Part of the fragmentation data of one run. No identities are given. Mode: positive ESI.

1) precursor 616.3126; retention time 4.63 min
190.979 = 22%
202.094 = 31%
212.919 = 24%
225.932 = 22%
229.934 = 23%
243.941 = 70%
244.928 = 42%
245.939 = 100%
247.936 = 56%
248.919 = 28%
265.947 = 24%
267.942 = 35%
269.935 = 48%
285.948 = 23%
287.946 = 53%
289.946 = 37%
311.945 = 30%
313.153 = 97%
325.153 = 26%
331.952 = 24%
373.967 = 31%
393.969 = 57%
413.977 = 35%
475.992 = 23%
477.990 = 32%
511.206 = 28%
540.004 = 72%
558.020 = 35%

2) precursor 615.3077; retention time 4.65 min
146.061 = 6%
154.937 = 15%
180.106 = 8%
189.077 = 6%
190.087 = 5%
190.951 = 5%
202.086 = 40%
222.047 = 5%
245.926 = 5%
245.954 = 6%
301.160 = 4%
303.170 = 16%
311.951 = 6%
313.154 = 78%
314.158 = 12%
325.153 = 38%
326.156 = 15%
327.151 = 5%
329.955 = 5%
347.127 = 9%
395.227 = 5%
413.237 = 8%
431.247 = 5%
490.232 = 9%
494.194 = 6%
511.201 = 9%
593.324 = 5%
615.317 = 100%

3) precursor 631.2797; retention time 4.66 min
180.102 = 11%
222.043 = 15%
236.062 = 18%
240.061 = 11%
254.067 = 14%
258.065 = 8%
303.170 = 14%
329.127 = 7%
347.130 = 71%
348.133 = 11%
357.271 = 7%
359.130 = 19%
360.138 = 11%
365.142 = 57%
366.136 = 9%
367.135 = 8%
377.125 = 9%
378.148 = 8%
382.124 = 8%
399.115 = 6%
400.109 = 7%
401.141 = 8%
446.245 = 6%
449.258 = 8%
452.192 = 10%
508.218 = 17%
587.290 = 8%
631.282 = 100%

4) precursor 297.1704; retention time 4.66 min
83.088 = 12%
116.041 = 7%
120.083 = 12%
124.076 = 11%
125.086 = 18%
126.093 = 39%
131.078 = 22%
132.084 = 15%
154.079 = 100%
164.069 = 18%
165.073 = 11%
166.090 = 58%
172.088 = 21%
179.094 = 13%
180.104 = 54%
181.104 = 17%
183.109 = 9%
223.050 = 8%
223.123 = 10%
225.130 = 8%
235.134 = 34%
237.146 = 11%
248.173 = 9%
259.208 = 8%
271.144 = 26%
272.148 = 15%
285.156 = 15%
291.169 = 16%

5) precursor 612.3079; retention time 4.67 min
124.080 = 14%
146.058 = 8%
146.998 = 5%
180.102 = 34%
188.071 = 12%
190.086 = 13%
202.088 = 71%
203.161 = 6%
238.111 = 7%
240.060 = 7%
281.161 = 8%
301.156 = 9%
303.172 = 33%
313.111 = 7%
313.154 = 100%
314.151 = 8%
325.154 = 71%
347.131 = 14%
365.138 = 7%
366.158 = 6%
367.160 = 12%
490.235 = 13%
491.225 = 7%
493.196 = 5%
508.191 = 6%
524.429 = 6%
566.296 = 6%
593.350 = 10%

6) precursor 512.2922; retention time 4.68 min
120.086 = 22%
124.079 = 12%
162.104 = 10%
162.118 = 10%
180.105 = 71%
183.120 = 13%
197.137 = 14%
204.032 = 11%
240.053 = 17%
258.066 = 18%
303.165 = 14%
316.146 = 100%
317.141 = 20%
330.125 = 10%
339.295 = 10%
340.339 = 12%
347.127 = 31%
365.140 = 32%
396.989 = 10%
413.232 = 16%
429.294 = 11%
431.263 = 11%
449.228 = 11%
449.287 = 16%
467.267 = 43%
468.276 = 20%
473.337 = 10%
509.311 = 17%

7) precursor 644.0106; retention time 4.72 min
186.107 = 6%
240.022 = 6%
253.011 = 7%
288.976 = 11%
291.101 = 8%
310.182 = 6%
337.002 = 7%
337.223 = 7%
344.864 = 6%
353.199 = 8%
357.966 = 6%
375.112 = 6%
405.995 = 7%
429.192 = 6%
443.198 = 7%
510.090 = 6%
519.976 = 6%
542.198 = 7%
570.567 = 11%
579.956 = 7%
601.245 = 7%
602.035 = 11%
607.218 = 7%
609.493 = 6%
624.008 = 8%
628.728 = 8%
641.002 = 7%
644.010 = 100%

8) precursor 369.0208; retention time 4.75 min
95.093 = 70%
137.060 = 49%
148.090 = 74%
152.897 = 60%
175.964 = 53%
186.966 = 65%
188.923 = 63%
211.022 = 77%
228.917 = 51%
228.975 = 49%
229.930 = 100%
238.935 = 67%
247.921 = 58%
250.942 = 63%
254.940 = 53%
265.941 = 56%
297.038 = 70%
305.209 = 65%
306.084 = 81%
321.048 = 72%
331.000 = 60%
332.009 = 60%
346.191 = 63%
348.001 = 91%
348.724 = 53%
360.019 = 56%

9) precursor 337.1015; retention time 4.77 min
76.044 = 6%
112.998 = 4%
160.039 = 6%
176.928 = 4%
177.055 = 4%
180.101 = 13%
199.150 = 5%
210.951 = 6%
216.089 = 5%
228.938 = 4%
240.028 = 8%
242.074 = 4%
245.077 = 6%
248.855 = 8%
258.978 = 9%
268.916 = 5%
274.945 = 7%
275.888 = 4%
290.928 = 4%
291.910 = 6%
303.161 = 5%
306.678 = 7%
319.125 = 6%
330.921 = 5%
331.195 = 5%
332.206 = 5%
333.115 = 6%
337.105 = 100%

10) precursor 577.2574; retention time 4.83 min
81.075 = 11%
121.104 = 10%
142.936 = 12%
149.135 = 16%
258.927 = 10%
275.130 = 11%
287.000 = 11%
341.209 = 10%
349.065 = 14%
364.044 = 13%
378.107 = 10%
397.239 = 20%
401.976 = 10%
415.259 = 42%
416.257 = 15%
433.263 = 21%
440.228 = 10%
495.207 = 21%
496.214 = 12%
511.199 = 18%
513.216 = 100%
514.225 = 31%
531.230 = 33%
532.231 = 14%
537.176 = 10%
559.910 = 16%
570.023 = 15%
573.276 = 15%

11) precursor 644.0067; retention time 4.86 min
151.102 = 7%
163.150 = 8%
165.118 = 7%
207.146 = 8%
269.136 = 9%
289.028 = 6%
307.888 = 8%
340.096 = 7%
349.009 = 6%
391.047 = 9%
391.975 = 10%
426.434 = 7%
457.991 = 7%
473.090 = 7%
499.979 = 8%
516.322 = 8%
518.943 = 8%
529.640 = 8%
556.262 = 11%
564.802 = 9%
567.626 = 8%
578.677 = 7%
585.159 = 11%
603.259 = 7%
615.232 = 8%
641.019 = 13%
642.376 = 7%
644.015 = 100%

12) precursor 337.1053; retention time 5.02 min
95.087 = 6%
124.086 = 7%
180.101 = 6%
199.148 = 6%
243.071 = 5%
255.937 = 6%
259.113 = 6%
264.974 = 5%
270.070 = 11%
298.292 = 8%
304.910 = 9%
316.115 = 5%
331.217 = 5%
335.017 = 8%
335.185 = 7%
337.108 = 100%

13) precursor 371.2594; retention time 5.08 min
134.034 = 32%
147.038 = 30%
211.037 = 28%
211.910 = 30%
242.270 = 30%
246.923 = 33%
254.943 = 31%
272.900 = 30%
285.986 = 28%
288.838 = 28%
289.942 = 40%
298.986 = 36%
308.016 = 27%
311.193 = 38%
311.933 = 39%
328.952 = 30%
338.999 = 100%
339.166 = 43%
345.891 = 28%
349.009 = 63%
353.964 = 27%
355.267 = 46%
357.894 = 37%
358.012 = 77%
360.012 = 59%
369.184 = 27%
369.285 = 31%
371.264 = 91%

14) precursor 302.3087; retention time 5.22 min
93.076 = 6%
102.091 = 6%
136.923 = 5%
149.135 = 6%
168.869 = 7%
180.097 = 5%
194.901 = 6%
194.961 = 5%
224.161 = 6%
226.017 = 5%
234.150 = 13%
237.984 = 8%
257.167 = 6%
263.148 = 6%
265.035 = 6%
266.247 = 7%
270.149 = 6%
271.111 = 7%
274.909 = 5%
275.235 = 8%
275.920 = 6%
279.051 = 6%
282.132 = 5%
282.956 = 6%
284.303 = 11%
294.268 = 6%
299.891 = 6%
302.307 = 100%

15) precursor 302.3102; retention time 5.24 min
93.073 = 8%
102.055 = 6%
109.090 = 9%
109.109 = 6%
171.014 = 7%
178.893 = 6%
235.013 = 6%
260.078 = 9%
261.142 = 8%
275.153 = 9%
278.065 = 12%
284.296 = 9%
285.115 = 5%
291.074 = 8%
302.306 = 100%

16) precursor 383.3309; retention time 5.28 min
95.091 = 6%
106.995 = 7%
109.105 = 15%
116.084 = 6%
121.104 = 13%
127.114 = 19%
128.912 = 7%
133.098 = 8%
135.121 = 9%
173.136 = 7%
174.136 = 9%
175.149 = 9%
177.167 = 8%
189.170 = 11%
213.167 = 7%
215.173 = 10%
231.221 = 9%
239.182 = 6%
243.211 = 10%
254.201 = 6%
255.224 = 11%
271.244 = 6%
331.208 = 6%
365.318 = 24%
366.325 = 7%
367.680 = 10%
381.243 = 8%
383.335 = 100%

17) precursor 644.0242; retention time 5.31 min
105.019 = 50%
149.061 = 66%
151.986 = 46%
179.018 = 100%
192.882 = 50%
206.975 = 66%
207.019 = 52%
212.920 = 70%
219.024 = 68%
222.011 = 52%
288.835 = 60%
300.101 = 44%
382.111 = 46%
386.233 = 46%
417.057 = 56%
451.941 = 44%
469.814 = 78%
490.079 = 60%
523.123 = 78%
545.991 = 60%
549.276 = 62%
556.002 = 48%
580.423 = 76%
582.199 = 56%
600.180 = 44%
601.552 = 48%
622.024 = 52%
641.522 = 60%

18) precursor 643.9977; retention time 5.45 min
141.002 = 78%
147.120 = 68%
172.050 = 63%
210.116 = 55%
212.846 = 55%
257.128 = 95%
296.026 = 90%
308.103 = 72%
317.064 = 65%
330.944 = 83%
337.269 = 68%
340.173 = 78%
409.094 = 65%
430.656 = 93%
470.063 = 80%
471.014 = 80%
501.993 = 57%
520.491 = 70%
522.414 = 60%
531.468 = 90%
540.929 = 88%
559.895 = 80%
579.960 = 60%
591.130 = 60%
597.658 = 63%
606.097 = 100%
608.116 = 68%
641.002 = 60%

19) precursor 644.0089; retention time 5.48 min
142.943 = 8%
228.910 = 6%
231.900 = 7%
255.102 = 7%
263.324 = 6%
277.205 = 6%
286.971 = 7%
293.202 = 7%
314.265 = 7%
317.067 = 8%
348.285 = 6%
401.453 = 7%
424.735 = 7%
431.222 = 7%
438.747 = 11%
447.043 = 7%
451.387 = 9%
478.524 = 7%
514.495 = 7%
521.253 = 8%
544.201 = 7%
570.493 = 7%
573.972 = 7%
579.370 = 7%
600.179 = 7%
608.261 = 9%
640.997 = 15%
644.011 = 100%

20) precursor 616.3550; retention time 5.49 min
204.976 = 65%
208.966 = 39%
210.923 = 42%
212.919 = 35%
227.929 = 98%
243.945 = 70%
245.940 = 68%
246.925 = 62%
247.933 = 64%
265.949 = 37%
274.932 = 34%
285.954 = 39%
287.945 = 73%
288.937 = 60%
289.945 = 33%
290.927 = 62%
311.946 = 43%
329.960 = 39%
331.956 = 81%
351.961 = 95%
393.969 = 70%
413.974 = 42%
455.984 = 54%
457.988 = 49%
475.998 = 77%
477.990 = 65%
540.010 = 100%
558.022 = 56%

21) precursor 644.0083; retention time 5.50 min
159.123 = 8%
172.120 = 10%
184.070 = 8%
222.062 = 11%
288.244 = 8%
317.065 = 7%
327.936 = 7%
366.893 = 8%
372.021 = 11%
382.831 = 8%
415.136 = 7%
465.254 = 8%
468.060 = 7%
481.511 = 9%
500.974 = 9%
506.481 = 9%
527.036 = 7%
572.104 = 11%
576.082 = 10%
577.932 = 8%
592.185 = 8%
601.083 = 8%
602.013 = 7%
602.991 = 11%
633.015 = 8%
636.561 = 13%
641.005 = 12%
644.013 = 100%

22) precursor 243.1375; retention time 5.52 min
76.017 = 65%
82.031 = 65%
86.992 = 62%
111.119 = 59%
118.079 = 62%
121.109 = 88%
136.063 = 65%
177.989 = 71%
184.129 = 100%
197.039 = 47%
199.983 = 76%
221.022 = 62%
225.184 = 47%
239.135 = 97%

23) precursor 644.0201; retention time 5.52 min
88.053 = 8%
121.103 = 8%
162.920 = 14%
185.109 = 7%
260.811 = 6%
261.017 = 6%
286.988 = 8%
338.208 = 7%
373.974 = 5%
382.207 = 5%
392.972 = 7%
419.180 = 6%
435.180 = 5%
469.148 = 6%
494.029 = 6%
523.293 = 5%
525.302 = 7%
538.111 = 6%
563.039 = 7%
564.059 = 7%
568.396 = 7%
591.868 = 7%
606.102 = 7%
617.376 = 8%
622.619 = 5%
629.338 = 10%
633.771 = 6%
644.011 = 100%

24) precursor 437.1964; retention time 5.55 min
85.107 = 4%
172.953 = 3%
183.115 = 4%
193.969 = 4%
216.065 = 4%
257.137 = 3%
268.261 = 8%
269.952 = 3%
293.210 = 3%
299.258 = 100%
300.271 = 7%
302.061 = 4%
331.215 = 8%
356.229 = 4%
378.307 = 3%
379.223 = 9%
392.154 = 4%
394.244 = 3%
395.038 = 3%
397.203 = 3%
401.374 = 3%
417.221 = 3%
420.291 = 4%
422.225 = 4%
422.261 = 6%
429.214 = 3%
435.176 = 7%
437.191 = 17%

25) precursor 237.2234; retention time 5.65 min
83.090 = 19%
85.071 = 6%
91.057 = 8%
93.074 = 13%
95.089 = 5%
96.093 = 7%
97.068 = 5%
97.106 = 7%
99.051 = 11%
99.088 = 9%
107.089 = 5%
109.104 = 15%
111.118 = 5%
115.092 = 7%
121.104 = 12%
123.124 = 5%
135.121 = 23%
140.141 = 10%
143.000 = 7%
145.023 = 5%
149.103 = 5%
149.135 = 24%
154.976 = 5%
167.142 = 8%
206.020 = 7%
219.217 = 54%
231.086 = 5%
237.224 = 100%

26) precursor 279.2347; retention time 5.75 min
81.076 = 13%
85.056 = 4%
95.091 = 8%
107.088 = 6%
109.100 = 7%
121.104 = 8%
123.122 = 14%
131.087 = 6%
135.083 = 6%
135.121 = 4%
137.138 = 8%
145.108 = 8%
149.135 = 5%
151.153 = 12%
153.094 = 6%
159.124 = 5%
163.116 = 7%
165.132 = 5%
173.135 = 5%
182.125 = 6%
195.134 = 7%
203.201 = 5%
209.159 = 6%
223.165 = 5%
243.227 = 5%
261.222 = 10%
273.103 = 4%
279.233 = 100%

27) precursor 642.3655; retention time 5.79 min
105.105 = 27%
136.927 = 50%
177.117 = 31%
181.105 = 28%
188.095 = 51%
254.918 = 30%
267.145 = 26%
276.326 = 33%
286.938 = 27%
313.273 = 35%
339.284 = 55%
366.922 = 26%
496.159 = 40%
522.465 = 24%
539.265 = 100%
557.204 = 27%
557.282 = 72%
558.293 = 35%
579.239 = 38%
581.280 = 27%
593.308 = 34%
598.181 = 27%
598.296 = 45%
604.317 = 30%
621.331 = 40%
621.725 = 27%
639.352 = 32%
642.363 = 52%

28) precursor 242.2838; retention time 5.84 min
85.109 = 11%
86.109 = 5%
99.082 = 4%
113.131 = 5%
124.962 = 4%
126.069 = 4%
147.115 = 4%
155.978 = 7%
161.991 = 5%
189.083 = 5%
210.989 = 6%
214.013 = 4%
217.978 = 6%
237.047 = 3%
242.287 = 100%

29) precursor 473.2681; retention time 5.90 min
121.070 = 9%
135.087 = 10%
163.039 = 8%
195.007 = 12%
207.010 = 7%
228.988 = 10%
229.981 = 6%
244.087 = 7%
287.174 = 6%
296.198 = 6%
298.071 = 6%
308.943 = 6%
313.272 = 32%
332.355 = 7%
353.264 = 8%
355.230 = 7%
406.135 = 8%
415.223 = 18%
427.730 = 8%
429.875 = 6%
431.805 = 7%
433.049 = 6%
433.232 = 100%
434.233 = 11%
442.744 = 6%
449.200 = 6%
471.271 = 6%
471.312 = 7%

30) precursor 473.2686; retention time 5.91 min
164.011 = 8%
167.112 = 9%
175.077 = 8%
178.031 = 8%
195.006 = 11%
210.966 = 9%
213.011 = 10%
228.982 = 11%
284.291 = 8%
284.895 = 9%
299.263 = 18%
313.270 = 50%
335.256 = 9%
336.156 = 11%
345.211 = 10%
351.185 = 10%
353.264 = 10%
364.969 = 9%
395.165 = 8%
415.226 = 21%
415.348 = 8%
416.216 = 8%
433.232 = 100%
434.236 = 20%
452.241 = 8%
456.089 = 12%
467.201 = 11%
470.244 = 10%

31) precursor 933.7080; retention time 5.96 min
243.093 = 4%
261.103 = 8%
319.196 = 8%
337.206 = 54%
338.211 = 9%
343.224 = 6%
355.216 = 100%
356.220 = 18%
357.221 = 3%
359.208 = 2%
373.228 = 12%
374.230 = 3%
635.347 = 2%
635.455 = 97%
636.460 = 37%
637.462 = 9%

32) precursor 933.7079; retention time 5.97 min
225.079 = 2%
243.093 = 6%
261.103 = 8%
319.197 = 8%
337.206 = 45%
338.208 = 9%
343.223 = 7%
355.216 = 95%
356.220 = 17%
357.226 = 3%
373.225 = 9%
374.228 = 2%
635.456 = 100%
636.459 = 37%
637.463 = 9%

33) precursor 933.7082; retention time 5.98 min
243.093 = 3%
261.104 = 6%
319.195 = 5%
337.207 = 27%
338.207 = 4%
339.206 = 2%
343.221 = 4%
355.216 = 50%
356.220 = 12%
373.229 = 6%
635.456 = 100%
636.461 = 39%
637.462 = 11%

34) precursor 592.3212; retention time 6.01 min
124.079 = 5%
164.074 = 4%
166.122 = 5%
180.105 = 39%
213.146 = 4%
214.155 = 3%
229.995 = 4%
255.119 = 5%
261.232 = 4%
273.096 = 4%
273.164 = 6%
274.163 = 5%
299.147 = 10%
301.155 = 100%
302.161 = 21%
303.106 = 4%
303.170 = 34%
304.176 = 4%
313.256 = 4%
343.167 = 11%
407.215 = 5%
415.225 = 6%
466.230 = 20%
466.704 = 4%
495.667 = 5%
560.909 = 4%
570.683 = 5%
592.322 = 6%

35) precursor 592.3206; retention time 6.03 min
139.006 = 4%
167.090 = 3%
180.106 = 47%
181.110 = 8%
182.103 = 3%
187.128 = 4%
195.097 = 3%
213.145 = 3%
241.133 = 7%
242.125 = 3%
243.145 = 3%
256.156 = 3%
299.144 = 14%
300.141 = 7%
301.159 = 100%
302.158 = 25%
303.174 = 42%
343.161 = 11%
348.213 = 3%
355.216 = 6%
406.217 = 3%
466.237 = 13%
467.239 = 3%
518.601 = 5%
527.067 = 3%
589.287 = 3%
589.337 = 3%
592.322 = 8%

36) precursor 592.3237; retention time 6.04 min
160.091 = 4%
180.106 = 45%
181.109 = 7%
182.105 = 5%
213.142 = 5%
242.149 = 5%
243.154 = 4%
254.105 = 4%
273.158 = 7%
274.129 = 8%
299.135 = 12%
301.156 = 100%
302.158 = 29%
302.910 = 5%
303.173 = 46%
314.280 = 4%
314.972 = 4%
337.206 = 4%
343.168 = 21%
344.174 = 5%
355.220 = 4%
451.982 = 4%
466.235 = 13%
467.244 = 6%
492.255 = 4%
493.291 = 4%
589.291 = 5%
592.315 = 6%

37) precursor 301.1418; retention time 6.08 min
106.082 = 4%
121.103 = 3%
128.961 = 3%
136.117 = 3%
137.100 = 3%
137.132 = 3%
153.037 = 4%
161.136 = 11%
163.148 = 3%
168.187 = 4%
208.080 = 4%
221.240 = 3%
226.938 = 3%
242.952 = 3%
245.070 = 4%
252.281 = 4%
263.236 = 3%
277.159 = 3%
278.897 = 3%
282.280 = 6%
282.316 = 5%
283.283 = 3%
283.330 = 3%
284.287 = 3%
299.171 = 4%
299.224 = 3%
299.263 = 3%
301.145 = 100%

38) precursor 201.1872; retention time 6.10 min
83.090 = 5%
85.107 = 4%
89.064 = 23%
95.091 = 4%
97.997 = 11%
101.063 = 4%
103.077 = 6%
109.105 = 6%
117.094 = 18%
117.957 = 4%
125.086 = 3%
126.972 = 7%
131.117 = 9%
135.104 = 6%
139.023 = 4%
162.043 = 4%
163.147 = 7%
172.134 = 5%
174.996 = 4%
181.158 = 4%
182.159 = 3%
194.973 = 5%
201.187 = 100%

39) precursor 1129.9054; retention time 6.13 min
135.120 = 2%
149.134 = 4%
163.150 = 4%
177.167 = 3%
181.125 = 3%
191.182 = 3%
195.140 = 4%
209.153 = 2%
217.196 = 2%
223.171 = 3%
231.214 = 3%
245.228 = 3%
249.187 = 4%
263.205 = 4%
323.276 = 6%
341.284 = 10%
342.292 = 4%
359.295 = 100%
360.299 = 20%
361.299 = 2%
735.594 = 5%
736.599 = 2%
753.600 = 21%
754.608 = 12%
755.614 = 3%

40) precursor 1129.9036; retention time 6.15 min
135.121 = 2%
149.136 = 3%
163.150 = 4%
169.126 = 4%
177.165 = 2%
181.126 = 5%
191.184 = 2%
195.141 = 4%
196.140 = 2%
205.163 = 3%
209.154 = 3%
223.171 = 4%
237.191 = 3%
249.187 = 3%
277.218 = 3%
323.277 = 5%
324.280 = 2%
341.282 = 9%
343.282 = 2%
359.295 = 100%
360.299 = 23%
361.306 = 5%
735.602 = 6%
736.592 = 5%
753.535 = 2%
753.606 = 30%
754.608 = 18%
755.606 = 5%

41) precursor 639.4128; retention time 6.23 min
140.085 = 4%
142.070 = 7%
145.151 = 4%
188.095 = 7%
216.097 = 6%
224.863 = 4%
237.249 = 6%
246.069 = 4%
347.174 = 8%
353.210 = 4%
354.143 = 4%
355.198 = 4%
371.204 = 4%
372.152 = 4%
375.196 = 6%
443.735 = 4%
449.182 = 4%
463.229 = 4%
500.224 = 5%
529.237 = 4%
538.163 = 5%
540.010 = 5%
549.870 = 4%
553.299 = 17%
596.444 = 4%
636.394 = 5%
637.346 = 4%
639.409 = 100%

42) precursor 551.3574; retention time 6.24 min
88.045 = 6%
104.109 = 5%
120.017 = 6%
122.073 = 4%
184.074 = 4%
233.156 = 5%
250.116 = 5%
255.252 = 5%
283.167 = 5%
287.155 = 12%
290.146 = 7%
300.973 = 5%
349.959 = 6%
361.197 = 5%
371.350 = 5%
375.251 = 10%
388.140 = 4%
390.955 = 6%
393.183 = 5%
426.208 = 7%
440.959 = 6%
449.203 = 10%
489.000 = 5%
507.229 = 6%
509.588 = 5%
518.771 = 5%
534.323 = 6%
551.357 = 100%

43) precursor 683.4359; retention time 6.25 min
89.050 = 3%
125.008 = 4%
162.952 = 3%
214.117 = 3%
243.115 = 4%
285.172 = 4%
326.019 = 3%
331.173 = 3%
337.119 = 3%
372.003 = 3%
385.265 = 3%
386.302 = 3%
393.691 = 3%
419.177 = 3%
438.027 = 3%
479.567 = 3%
514.213 = 3%
538.525 = 3%
539.520 = 3%
576.612 = 3%
598.338 = 4%
626.005 = 3%
627.135 = 3%
636.320 = 3%
643.697 = 3%
656.816 = 3%
679.600 = 3%
683.432 = 100%

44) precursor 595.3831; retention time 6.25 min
140.999 = 3%
150.048 = 3%
180.101 = 4%
182.113 = 3%
203.993 = 3%
220.006 = 3%
228.123 = 3%
295.184 = 3%
301.157 = 9%
303.181 = 7%
304.179 = 5%
305.184 = 4%
313.152 = 3%
321.183 = 3%
343.165 = 5%
374.705 = 3%
428.756 = 4%
441.832 = 5%
453.066 = 4%
463.011 = 3%
467.256 = 5%
476.507 = 4%
499.260 = 3%
503.209 = 4%
509.283 = 6%
529.271 = 4%
574.415 = 3%
595.385 = 100%

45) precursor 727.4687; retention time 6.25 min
109.107 = 60%
139.071 = 75%
159.003 = 67%
184.077 = 54%
220.008 = 54%
229.123 = 65%
234.964 = 60%
275.213 = 48%
303.187 = 100%
322.738 = 65%
339.296 = 56%
353.318 = 48%
404.938 = 63%
412.372 = 56%
416.274 = 69%
419.274 = 52%
423.256 = 48%
493.100 = 58%
506.236 = 56%
528.320 = 77%
554.829 = 58%
555.832 = 56%
576.644 = 54%
641.352 = 94%
655.360 = 60%
716.751 = 56%
723.552 = 52%
724.338 = 65%

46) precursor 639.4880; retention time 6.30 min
321.211 = 22%
322.217 = 4%
337.104 = 5%
339.126 = 2%
339.221 = 100%
340.224 = 29%
357.233 = 94%
358.236 = 22%
359.240 = 4%
375.176 = 2%
375.242 = 47%
376.211 = 2%
376.249 = 6%
639.487 = 87%

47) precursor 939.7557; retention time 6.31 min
321.212 = 10%
339.222 = 39%
340.225 = 7%
345.239 = 13%
357.232 = 44%
358.236 = 9%
375.243 = 18%
376.246 = 3%
639.488 = 100%
640.491 = 39%
641.496 = 8%

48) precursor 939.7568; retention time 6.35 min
321.210 = 8%
339.222 = 41%
340.224 = 9%
345.240 = 6%
357.232 = 46%
358.237 = 9%
375.243 = 20%
376.247 = 5%
639.488 = 100%
640.491 = 35%
641.480 = 12%
642.473 = 5%

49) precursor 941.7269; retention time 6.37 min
321.212 = 10%
322.222 = 3%
323.219 = 2%
323.259 = 2%
339.222 = 48%
340.222 = 13%
343.225 = 2%
345.242 = 8%
346.241 = 3%
355.213 = 2%
357.233 = 56%
358.235 = 12%
375.241 = 25%
376.243 = 7%
637.465 = 2%
639.418 = 6%
639.487 = 100%
640.493 = 41%
641.468 = 36%
642.471 = 14%
643.476 = 3%
644.025 = 4%

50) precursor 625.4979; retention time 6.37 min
243.944 = 3%
245.938 = 4%
246.925 = 3%
247.934 = 3%
269.938 = 2%
287.949 = 3%
289.945 = 2%
323.256 = 15%
324.263 = 2%
325.236 = 18%
326.237 = 3%
329.957 = 2%
331.953 = 3%
393.973 = 4%
413.979 = 3%
477.989 = 3%
540.007 = 7%
558.022 = 3%
622.030 = 100%
623.032 = 27%

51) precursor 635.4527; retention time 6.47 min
195.069 = 2%
237.138 = 2%
287.113 = 2%
299.119 = 3%
309.047 = 2%
321.232 = 3%
336.246 = 2%
337.109 = 8%
337.204 = 22%
338.110 = 3%
338.212 = 6%
339.114 = 2%
355.161 = 2%
355.217 = 100%
356.182 = 2%
356.222 = 19%
357.171 = 3%
357.215 = 5%
370.200 = 3%
373.174 = 4%
373.227 = 76%
374.236 = 16%
375.235 = 2%
377.224 = 3%
494.478 = 2%
524.280 = 3%
544.030 = 2%
635.457 = 57%

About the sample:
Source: Homo sapiens
Instrument: impact
Sample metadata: material: feces; clinical group: healthy; time: day 18; method: C18 reverse phase, ESI positive, Maxis Impact HD; extract: ethanol-water (9:1)
Title: Malawi Legume Study
MassIVE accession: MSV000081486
